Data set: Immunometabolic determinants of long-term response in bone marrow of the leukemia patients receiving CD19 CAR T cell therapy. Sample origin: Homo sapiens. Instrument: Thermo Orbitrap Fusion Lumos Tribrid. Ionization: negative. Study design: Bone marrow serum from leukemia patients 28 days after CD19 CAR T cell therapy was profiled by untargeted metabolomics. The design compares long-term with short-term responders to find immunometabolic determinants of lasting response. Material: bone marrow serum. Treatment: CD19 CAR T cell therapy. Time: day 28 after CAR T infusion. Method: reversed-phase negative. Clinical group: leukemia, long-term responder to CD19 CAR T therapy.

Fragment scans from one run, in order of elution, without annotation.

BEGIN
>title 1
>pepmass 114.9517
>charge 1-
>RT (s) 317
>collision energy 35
41.9981 97, 44.0138 47, 44.9977 177, 46.0062 49, 47.0020 168, 68.9953 314, 77.9991 47, 97.9308 376
114.9509 999
END

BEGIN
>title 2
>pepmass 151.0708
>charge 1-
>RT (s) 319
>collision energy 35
44.9978 43, 51.9338 34, 53.9068 38, 86.0508 375, 88.0665 999, 106.0770 662, 122.9514 36, 123.1549 32
151.0702 79
END

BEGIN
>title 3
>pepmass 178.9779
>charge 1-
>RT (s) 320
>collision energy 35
44.9977 999, 47.0078 213, 59.0134 41, 71.9191 31, 84.9902 50, 90.9976 483, 94.0712 30, 94.9925 39
122.9587 35, 134.9872 202, 161.1337 33
END

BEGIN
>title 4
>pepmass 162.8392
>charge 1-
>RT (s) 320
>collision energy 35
44.9977 600, 62.9712 111, 73.0289 140, 118.9179 625, 118.9918 999, 134.9131 370, 162.8384 431
END

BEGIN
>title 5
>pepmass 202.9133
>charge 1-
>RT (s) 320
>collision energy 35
44.9978 999, 59.9628 663, 66.9642 633, 70.0586 696, 75.0047 904, 189.9453 724, 198.1837 848
END

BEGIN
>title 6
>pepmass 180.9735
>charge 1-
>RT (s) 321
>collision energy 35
44.9977 999, 46.9879 20, 49.0035 299, 68.9956 31, 90.9038 65, 92.9194 185, 92.9932 516, 112.9850 57
136.9829 176
END

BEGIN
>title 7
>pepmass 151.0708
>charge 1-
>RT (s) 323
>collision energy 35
44.9978 77, 45.9825 29, 51.0088 30, 66.8902 30, 86.0508 411, 88.0665 999, 106.0769 640, 121.0014 32
134.0495 29, 151.0702 75
END

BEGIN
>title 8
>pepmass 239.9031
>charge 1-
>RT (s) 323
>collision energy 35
109.1275 706, 149.9074 673, 167.9176 999, 171.1527 599, 173.8493 610, 224.2862 632, 227.2821 608
END

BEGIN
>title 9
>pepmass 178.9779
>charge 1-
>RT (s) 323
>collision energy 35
44.9977 999, 47.0078 207, 55.0774 29, 79.0372 26, 84.9904 31, 86.0937 25, 90.9976 451, 94.9925 41
122.9589 29, 134.9872 192, 157.9864 30, 159.9943 33
END

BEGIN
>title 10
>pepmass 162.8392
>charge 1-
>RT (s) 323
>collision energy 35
44.0499 140, 44.9977 653, 49.0111 152, 81.9454 164, 86.0893 158, 105.1062 167, 118.9178 547, 118.9919 999
134.9133 258, 162.8385 543
END

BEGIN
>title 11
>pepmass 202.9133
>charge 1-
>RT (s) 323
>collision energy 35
44.9978 416, 56.0731 336, 63.0654 332, 75.0047 999, 115.9034 371, 123.8690 352, 140.8294 334, 197.9900 402
END

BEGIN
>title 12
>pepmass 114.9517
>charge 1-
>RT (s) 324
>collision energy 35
41.9981 94, 44.9977 171, 47.0020 172, 67.0910 43, 68.9952 233, 71.0135 102, 97.9307 297, 114.9510 999
END

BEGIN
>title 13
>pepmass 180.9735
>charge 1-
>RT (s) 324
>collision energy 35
44.9977 999, 49.0035 274, 68.9953 56, 68.9974 23, 90.9037 62, 92.9194 269, 92.9932 431, 100.9315 20
112.9850 57, 136.9829 190
END

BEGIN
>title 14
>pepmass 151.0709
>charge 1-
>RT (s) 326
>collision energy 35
44.9978 61, 72.9880 32, 86.0508 326, 88.0665 999, 92.9158 42, 106.0770 669, 151.0699 98
END

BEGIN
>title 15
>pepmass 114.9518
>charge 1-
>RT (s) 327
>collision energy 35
41.9981 120, 44.9978 142, 47.0019 171, 48.9107 46, 50.0212 46, 51.0717 56, 63.9771 47, 68.9953 268
71.0136 87, 79.0256 45, 97.9308 387, 114.9510 999
END

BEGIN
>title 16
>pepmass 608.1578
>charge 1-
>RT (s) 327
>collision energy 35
67.9420 486, 103.0395 961, 131.0819 999, 156.0768 683, 173.1038 619, 216.0550 548, 271.1729 552, 529.1985 639
532.1639 569, 542.6448 540
END

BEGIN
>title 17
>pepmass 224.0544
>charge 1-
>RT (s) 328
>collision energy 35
67.0555 509, 73.0290 522, 89.9165 999, 91.9118 670, 103.0458 445, 107.1305 476, 196.8844 408, 217.1140 530
END

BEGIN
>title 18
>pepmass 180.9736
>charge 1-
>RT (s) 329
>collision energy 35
44.9977 999, 46.9879 23, 49.0035 260, 68.9953 51, 90.9038 49, 92.9194 190, 92.9933 365, 112.9851 44
136.9830 158
END

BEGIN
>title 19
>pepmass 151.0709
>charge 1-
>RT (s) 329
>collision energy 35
40.0636 33, 44.9978 68, 62.0685 36, 62.0859 34, 86.0509 410, 88.0665 999, 97.9563 32, 106.0770 627
114.8805 33, 151.0697 78
END

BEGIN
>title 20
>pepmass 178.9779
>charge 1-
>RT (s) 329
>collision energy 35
44.9977 999, 46.0070 23, 47.0078 206, 59.0135 37, 84.9901 35, 90.9243 34, 90.9976 406, 93.9635 30
134.9873 222
END

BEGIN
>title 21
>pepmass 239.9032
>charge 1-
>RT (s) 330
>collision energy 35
61.0927 493, 122.9721 513, 128.1454 554, 167.9178 999, 174.1721 479
END

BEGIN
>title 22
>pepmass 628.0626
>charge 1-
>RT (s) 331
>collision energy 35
121.9910 230, 182.9769 999, 203.9350 93, 241.2289 109, 269.7329 91, 273.0457 98, 276.0098 114, 318.0558 344
319.0518 249, 339.0139 128, 357.0243 189, 362.0457 443, 388.0628 111, 400.0663 102, 405.0886 209, 548.1029 230
610.0503 101, 628.0597 269
END

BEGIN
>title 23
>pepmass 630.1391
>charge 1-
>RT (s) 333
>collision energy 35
121.9909 607, 126.0124 290, 190.9994 234, 209.0130 274, 235.0803 425, 278.0856 487, 279.2313 230, 306.1678 298
321.1275 249, 353.1445 249, 354.1281 429, 372.1393 288, 406.1270 640, 414.1607 347, 430.1557 253, 448.1493 999
550.1785 658, 630.1362 535
END

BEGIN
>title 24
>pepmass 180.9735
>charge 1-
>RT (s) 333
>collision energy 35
44.9977 999, 49.0035 291, 68.9953 56, 71.9905 22, 90.9038 39, 92.9195 228, 92.9932 474, 112.9851 48
136.9829 194
END

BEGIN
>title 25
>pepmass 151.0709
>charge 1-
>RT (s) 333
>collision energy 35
44.9978 73, 71.0191 37, 86.0508 355, 88.0665 999, 93.0340 43, 106.0769 700, 151.0698 105
END

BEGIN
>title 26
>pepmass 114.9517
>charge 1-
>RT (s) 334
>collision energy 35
41.9981 94, 44.9977 169, 47.0020 185, 68.9953 340, 73.0590 49, 97.9307 397, 114.9510 999
END

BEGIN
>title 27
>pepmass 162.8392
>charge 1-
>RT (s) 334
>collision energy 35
44.9977 749, 47.8999 144, 64.9616 132, 92.9954 188, 105.1093 145, 118.9178 719, 118.9919 999, 134.9131 358
145.8907 230, 162.8383 459
END

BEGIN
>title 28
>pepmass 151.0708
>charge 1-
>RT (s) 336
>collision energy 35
44.9978 60, 56.9282 30, 73.8959 38, 79.9518 31, 86.0508 406, 88.0664 999, 104.9174 31, 106.0770 676
126.1501 37, 151.0701 75
END

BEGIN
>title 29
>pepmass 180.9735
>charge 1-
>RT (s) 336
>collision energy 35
44.9977 999, 49.0035 295, 68.9953 61, 90.9039 62, 92.9194 193, 92.9932 441, 112.9849 49, 136.9829 214
END

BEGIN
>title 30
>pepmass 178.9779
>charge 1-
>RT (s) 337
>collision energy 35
44.9977 999, 47.0079 236, 53.0080 28, 61.9749 28, 62.9368 28, 77.9007 27, 84.9902 56, 90.9976 369
92.9953 62, 134.9872 241, 170.9683 34
END

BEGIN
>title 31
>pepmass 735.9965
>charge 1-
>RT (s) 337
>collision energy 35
182.9773 220, 198.9544 189, 213.9111 378, 221.9705 219, 230.9266 265, 253.9602 977, 291.0092 264, 292.0048 240
299.9481 999, 307.9822 197, 334.0519 194, 348.0133 232, 360.0308 420, 390.9648 344, 408.9756 372, 495.0122 380
551.9906 820, 656.0383 702
END

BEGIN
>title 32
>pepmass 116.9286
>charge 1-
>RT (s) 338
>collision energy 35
59.0134 46, 73.0290 131, 99.9252 999, 116.9279 560
END

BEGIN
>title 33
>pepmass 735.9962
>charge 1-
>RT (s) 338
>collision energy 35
121.9911 424, 213.9106 367, 214.9116 250, 230.9259 252, 253.9598 822, 254.9614 608, 291.0087 260, 299.9471 619
300.9487 612, 307.9812 232, 360.0301 315, 361.0323 344, 391.9657 302, 409.9764 418, 496.0124 356, 552.9905 954
639.0312 271, 657.0397 999
END

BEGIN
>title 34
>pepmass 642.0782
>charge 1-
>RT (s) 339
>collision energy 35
104.0330 292, 121.9910 998, 182.9769 597, 307.1540 270, 333.0675 476, 348.0673 682, 376.0614 999, 394.0739 432
419.1043 524, 442.0799 368, 442.4791 303, 549.5853 296, 562.1186 386, 642.0746 477
END

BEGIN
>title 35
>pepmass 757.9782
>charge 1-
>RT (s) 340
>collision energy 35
121.9912 147, 230.9268 84, 253.9597 87, 273.9939 97, 279.9860 117, 291.0092 70, 292.0041 160, 299.9472 168
313.9862 66, 321.9431 106, 339.9538 87, 360.0310 82, 361.9357 98, 383.9426 153, 447.9709 64, 448.9677 697
529.3519 79, 535.0036 999
END

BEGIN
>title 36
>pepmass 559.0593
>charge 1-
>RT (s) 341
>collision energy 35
79.9569 219, 124.0067 999, 124.9807 35, 150.9938 50, 179.0124 73, 192.0328 599, 207.0070 32, 207.0435 80
208.0150 64, 208.0511 75, 224.0699 224, 250.0492 154, 277.0595 26, 393.0641 210, 479.0613 25, 479.1009 559
END

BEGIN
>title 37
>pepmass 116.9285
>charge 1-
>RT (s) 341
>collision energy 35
59.0134 51, 71.0498 853, 73.0290 113, 99.9252 999, 116.9279 591
END

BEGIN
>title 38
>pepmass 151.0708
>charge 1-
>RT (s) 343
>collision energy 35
74.9359 38, 86.0508 481, 88.0665 999, 106.0770 773, 151.0700 161
END

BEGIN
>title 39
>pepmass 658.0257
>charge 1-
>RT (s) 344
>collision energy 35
79.9570 62, 95.9756 324, 103.0395 101, 121.9911 726, 180.9614 146, 182.9772 77, 209.0132 158, 222.9721 269
223.0085 123, 224.9879 111, 252.0553 166, 259.9339 70, 266.9981 999, 287.9658 53, 319.9558 67, 327.0194 68
416.9979 94, 494.0661 49
END

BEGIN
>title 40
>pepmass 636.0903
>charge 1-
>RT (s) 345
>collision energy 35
95.9756 500, 121.9911 928, 149.0460 519, 165.0235 278, 191.0388 615, 192.0421 470, 201.9787 263, 209.0129 999
210.0163 422, 235.0283 773, 236.0311 694, 292.0491 173, 293.0485 223, 353.9934 519, 354.9959 540, 415.0171 195
475.0381 446, 517.0478 243
END

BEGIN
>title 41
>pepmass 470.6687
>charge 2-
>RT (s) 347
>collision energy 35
95.9755 104, 96.0086 114, 128.0346 785, 137.0713 156, 141.0663 358, 167.0455 199, 178.2908 110, 178.3007 200
185.0559 880, 265.1294 609, 283.1399 999, 397.1827 490, 452.0539 140, 452.6566 160, 461.6624 632, 462.1635 216
470.6673 934, 526.1407 101
END

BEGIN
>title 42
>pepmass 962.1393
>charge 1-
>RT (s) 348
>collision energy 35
95.9756 169, 103.0396 97, 126.0127 32, 149.0462 47, 192.0882 40, 200.0672 57, 209.0128 65, 222.0447 49
247.0943 33, 249.1098 41, 252.0552 148, 286.0604 61, 293.1001 35, 343.0818 98, 372.0968 203, 429.1189 486
452.0543 444, 509.0753 999
END

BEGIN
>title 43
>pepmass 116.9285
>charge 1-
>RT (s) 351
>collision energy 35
59.0134 47, 71.0497 116, 73.0290 92, 99.9252 999, 116.9278 597
END

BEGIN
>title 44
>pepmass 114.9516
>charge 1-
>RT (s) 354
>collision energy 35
41.9981 136, 44.0336 66, 44.9977 233, 47.0020 289, 68.9953 371, 71.0134 71, 97.9307 587, 114.9509 999
END

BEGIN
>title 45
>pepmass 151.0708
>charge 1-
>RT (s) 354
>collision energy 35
44.9978 45, 63.0028 28, 81.1043 34, 86.0508 363, 88.0665 999, 100.9256 29, 106.0770 643, 151.0700 65
END

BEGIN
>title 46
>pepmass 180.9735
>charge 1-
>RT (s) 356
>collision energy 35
44.9977 999, 49.0035 275, 68.9953 65, 72.9926 28, 90.9039 44, 92.9194 202, 92.9933 451, 112.9850 64
135.0448 26, 136.9092 20, 136.9829 258, 172.1942 21, 179.0490 20, 180.9722 20
END

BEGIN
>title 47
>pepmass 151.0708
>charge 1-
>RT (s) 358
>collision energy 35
44.9978 67, 49.9960 38, 60.9088 31, 86.0508 373, 88.0665 999, 106.0770 627, 108.0063 28, 138.9368 29
151.0699 88
END

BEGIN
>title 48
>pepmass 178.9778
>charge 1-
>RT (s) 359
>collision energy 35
44.9977 999, 47.0078 236, 50.9651 23, 59.0134 22, 84.9902 48, 90.9240 27, 90.9976 402, 92.9952 82
94.9927 25, 104.9974 22, 108.9901 23, 134.8887 22, 134.9872 208, 178.9769 37
END

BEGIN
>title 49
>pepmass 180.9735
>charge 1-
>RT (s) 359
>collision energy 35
44.9977 999, 49.0035 324, 68.9952 68, 90.9038 38, 92.9194 192, 92.9932 525, 112.9849 59, 136.9828 189
END

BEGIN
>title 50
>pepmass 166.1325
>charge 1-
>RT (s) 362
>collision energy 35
41.0029 47, 41.0238 21, 41.9981 29, 59.0358 24, 122.1418 68, 124.0523 21, 124.1212 999, 125.0305 23
166.1316 86
END

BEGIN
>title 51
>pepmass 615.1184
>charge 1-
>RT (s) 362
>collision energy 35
79.9568 94, 95.9755 999, 103.0394 154, 121.9910 594, 123.9967 88, 180.0658 23, 311.0449 20
END

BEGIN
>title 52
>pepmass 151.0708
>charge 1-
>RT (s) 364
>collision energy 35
41.9215 31, 44.9978 56, 69.0647 30, 86.0508 433, 88.0665 999, 106.0770 602, 151.0701 106
END

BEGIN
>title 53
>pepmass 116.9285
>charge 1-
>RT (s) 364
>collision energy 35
59.0134 35, 71.0498 42, 73.0290 95, 99.9252 999, 116.9279 566
END

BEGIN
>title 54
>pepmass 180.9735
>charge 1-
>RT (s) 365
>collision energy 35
44.9977 999, 49.0035 305, 68.9953 76, 90.9038 48, 92.9194 206, 92.9932 431, 112.9849 66, 136.9829 163
END

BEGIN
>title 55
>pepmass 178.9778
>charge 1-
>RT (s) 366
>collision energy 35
44.9977 999, 47.0078 188, 49.9245 29, 64.0543 30, 67.0803 27, 68.9955 46, 84.9903 62, 90.9242 28
90.9976 427, 92.9951 82, 101.1275 30, 122.9581 27, 134.9873 239
END

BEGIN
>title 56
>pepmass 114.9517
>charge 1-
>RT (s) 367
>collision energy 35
41.0177 59, 41.9981 137, 44.9977 210, 47.0020 267, 62.9047 59, 64.0065 56, 64.9053 61, 68.9953 462
97.9308 580, 114.9510 999
END

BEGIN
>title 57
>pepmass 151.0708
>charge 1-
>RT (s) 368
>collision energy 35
42.9985 28, 44.9978 59, 72.9083 29, 86.0508 424, 88.0665 999, 106.0770 574, 151.0705 91
END

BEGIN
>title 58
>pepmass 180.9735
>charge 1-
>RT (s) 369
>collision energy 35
44.9977 999, 49.0035 245, 68.9953 74, 90.9039 32, 92.9194 201, 92.9932 436, 112.9850 69, 136.9829 158
END

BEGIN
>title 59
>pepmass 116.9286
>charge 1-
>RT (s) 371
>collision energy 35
59.0134 35, 71.0497 48, 73.0290 92, 99.9252 999, 116.9279 589
END

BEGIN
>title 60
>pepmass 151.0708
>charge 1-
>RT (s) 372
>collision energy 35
44.9978 55, 49.0594 35, 49.9498 34, 86.0508 398, 88.0665 999, 106.0770 700, 130.1095 35, 151.0702 121
END

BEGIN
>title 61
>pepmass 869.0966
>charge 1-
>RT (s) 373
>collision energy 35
79.9568 83, 95.9755 469, 103.0395 41, 121.9910 166, 123.9969 31, 252.0549 22, 348.0064 47, 354.0870 43
434.0437 999
END

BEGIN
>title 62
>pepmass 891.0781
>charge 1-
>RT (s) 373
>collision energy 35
79.9568 129, 95.9755 659, 103.0394 45, 121.9910 234, 123.9967 38, 175.0617 29, 209.0126 22, 348.0068 58
354.0865 45, 434.0437 999, 456.0256 131
END

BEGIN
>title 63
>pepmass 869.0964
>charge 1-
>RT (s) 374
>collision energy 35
79.9569 198, 93.9631 77, 95.9755 999, 103.0398 123, 121.9910 400, 225.1036 87, 241.7568 90, 433.7609 110
434.0434 833, 435.0459 822, 551.1019 97, 777.2435 103
END

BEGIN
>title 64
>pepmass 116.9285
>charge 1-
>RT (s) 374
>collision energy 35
59.0134 29, 71.0498 47, 73.0290 97, 99.9252 999, 116.9279 578
END

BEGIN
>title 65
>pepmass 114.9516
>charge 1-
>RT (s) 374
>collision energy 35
41.9981 136, 44.9977 277, 45.9439 69, 47.0020 325, 52.9047 80, 66.9986 97, 68.9953 477, 97.9308 751
102.0047 89, 114.9510 999
END

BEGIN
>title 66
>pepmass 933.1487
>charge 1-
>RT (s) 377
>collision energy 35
79.9568 44, 95.9755 246, 103.0395 35, 108.0197 24, 121.9910 326, 126.0124 23, 209.0128 118, 252.0549 191
284.0808 42, 300.0761 73, 380.0323 42, 386.1122 116, 466.0690 999
END

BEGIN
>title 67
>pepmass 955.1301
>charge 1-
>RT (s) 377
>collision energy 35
79.9571 67, 95.9758 279, 103.0397 33, 121.9914 373, 126.0128 23, 207.0518 28, 209.0133 130, 235.0289 40
252.0555 177, 284.0815 44, 300.0767 69, 352.0327 44, 380.0334 53, 386.0198 27, 386.1131 97, 402.0158 27
466.0701 999, 488.0511 223
END

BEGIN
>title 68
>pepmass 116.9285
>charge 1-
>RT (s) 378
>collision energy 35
59.0134 28, 71.0498 37, 73.0290 91, 99.9252 999, 116.9279 564
END

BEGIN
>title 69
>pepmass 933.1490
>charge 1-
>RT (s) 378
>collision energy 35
79.9568 74, 95.9755 380, 103.0395 54, 108.0198 49, 121.9910 637, 126.0129 31, 179.9970 32, 209.0129 130
210.0164 46, 252.0551 233, 253.0580 86, 284.0807 34, 300.0763 63, 380.0316 66, 386.1122 108, 387.1151 112
466.0695 999, 467.0723 878
END

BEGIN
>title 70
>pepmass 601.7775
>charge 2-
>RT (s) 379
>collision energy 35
96.0088 24, 127.0509 22, 131.0821 33, 166.0617 177, 173.1038 32, 184.0721 253, 202.0827 87, 241.0935 35
443.2357 18, 491.2243 78, 500.2297 22, 512.2456 17, 554.2670 44, 583.7646 29, 592.7695 234, 593.2709 58
601.7745 999, 983.4540 46
END

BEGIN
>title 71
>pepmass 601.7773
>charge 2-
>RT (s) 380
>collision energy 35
127.0507 86, 131.0820 131, 166.0615 670, 167.0649 94, 173.1037 123, 184.0720 999, 185.0754 161, 202.0825 347
241.0934 113, 491.7262 250, 492.2268 107, 554.2672 129, 555.2703 92, 584.2664 86, 593.2716 890, 593.7726 379
603.2791 153, 984.4585 163
END

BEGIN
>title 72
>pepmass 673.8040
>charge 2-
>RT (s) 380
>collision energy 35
127.0509 22, 128.0349 28, 131.0821 25, 166.0617 41, 167.0457 21, 173.1037 19, 178.2995 48, 184.0722 155
241.0936 48, 298.1150 38, 346.1357 46, 491.2246 27, 554.2675 39, 594.1102 27, 664.7961 154, 665.2972 72
673.8014 999, 983.4542 35
END

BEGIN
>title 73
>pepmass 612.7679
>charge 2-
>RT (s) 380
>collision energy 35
149.6003 47, 149.6097 87, 149.6194 129, 149.6295 99, 149.6388 56, 149.6471 31, 166.0612 136, 170.0927 64
178.2991 35, 184.0718 235, 202.0821 98, 224.0644 46, 519.2272 45, 576.2501 96, 577.2562 33, 603.7614 147
612.7655 999, 1005.4361 39
END

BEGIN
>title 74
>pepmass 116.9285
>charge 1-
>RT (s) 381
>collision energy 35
59.0134 32, 71.0498 38, 73.0290 86, 99.9252 999, 116.9279 538
END
